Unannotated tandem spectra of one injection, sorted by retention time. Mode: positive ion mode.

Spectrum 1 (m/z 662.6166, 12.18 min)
strong (>30%): 158.966 162.030 226.957 291.158 352.305 352.835 352.894 360.294 362.934 382.368 388.224 437.200 463.202 487.349 505.431 518.387 520.495 525.480 570.864 592.835 614.184 662.609

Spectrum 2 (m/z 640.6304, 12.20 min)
strong (>30%): 226.949 312.322 640.622
medium (5-30%): 115.080 158.962 242.915 243.944 256.262 282.277 283.255 284.278 294.964 311.297 356.344 369.205 374.367 437.265 513.245 591.785 606.394 609.965 638.548

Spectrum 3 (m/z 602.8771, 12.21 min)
strong (>30%): 226.951 362.926 430.908
medium (5-30%): 227.953 311.933 331.198 347.093 363.934 391.164 431.918 448.255 465.202 498.907 498.940 503.888 566.880 573.156 587.641 599.558 600.468 601.262 601.375

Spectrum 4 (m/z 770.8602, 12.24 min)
strong (>30%): 226.951 362.926 430.912
medium (5-30%): 158.963 226.898 228.957 270.986 285.325 294.939 363.928 498.891
weak (<5%): 137.135 227.954 244.956 267.777 336.926 412.969 566.893 571.456 702.888 704.552 705.520

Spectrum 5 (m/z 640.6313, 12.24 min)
strong (>30%): 226.954 312.328 640.624
medium (5-30%): 158.963 172.075 226.904 256.045 283.259 299.982 311.294 323.171 352.882 358.370 370.822 497.403 542.626 605.614 623.602 638.405 638.615 638.672 638.948

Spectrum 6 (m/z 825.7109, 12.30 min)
strong (>30%): 45.000 134.998 226.950 352.905 354.903 355.248 362.923 377.219 420.882 422.884 430.904 435.312 485.262 488.686 542.992 573.526 628.823 691.473 755.484 760.540 770.485 805.544

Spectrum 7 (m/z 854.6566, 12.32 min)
strong (>30%): 91.982 158.961 184.073 226.948 231.203 256.957 281.292 362.922 364.929 379.904 430.914 447.908 448.950 448.980 465.356 498.889 515.893 573.151 695.696 731.924 825.629 854.654

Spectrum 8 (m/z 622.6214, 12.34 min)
strong (>30%): 226.952 311.291 622.613
medium (5-30%): 207.140 216.921 228.955 264.268 312.300 318.171 338.341 352.899 358.939 366.896 393.255 396.168 406.909 419.372 422.224 477.360 619.422 620.393 620.889

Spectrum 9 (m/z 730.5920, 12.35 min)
strong (>30%): 130.010 158.963 196.035 208.238 208.956 216.923 226.951 227.954 307.303 312.333 339.291 365.309 420.901 435.329 558.997 579.504 661.523 662.608 663.604 676.461 686.434 727.626

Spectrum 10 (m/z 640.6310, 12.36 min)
strong (>30%): 640.622
medium (5-30%): 181.848 226.949 232.899 256.261 301.214 311.251 311.289 312.319 313.336 321.322 326.343 363.255 385.141 385.387 462.152 548.303 617.410 621.618 622.530 623.606 638.614

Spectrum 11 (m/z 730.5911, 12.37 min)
strong (>30%): 139.115 178.017 225.878 226.953 247.233 271.996 294.947 339.289 364.295 391.908 571.867 578.480 591.498 593.506 662.606 676.465
medium (5-30%): 173.013 366.898 367.319 430.817 676.504 677.476

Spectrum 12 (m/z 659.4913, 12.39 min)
strong (>30%): 591.497 592.501
medium (5-30%): 135.000 158.962 260.238 291.154 347.171 362.933 434.909 466.459 471.104 518.514 544.518 562.892 591.819 593.497 595.488 656.617 656.656 657.602 657.618 657.634

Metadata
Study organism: Bryozoan and Tunicates
Mass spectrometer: maXis
Study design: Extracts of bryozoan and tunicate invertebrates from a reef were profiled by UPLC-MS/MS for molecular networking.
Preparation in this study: Invertebrate extracts analysed by UPLC-MS/MS on a maXis instrument.
This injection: material: invertebrate extract (bryozoan or tunicate); method: UPLC-MS/MS, maXis
Study: Moorea Reef Invertebrate Interactions UPLC MS/MS
Repository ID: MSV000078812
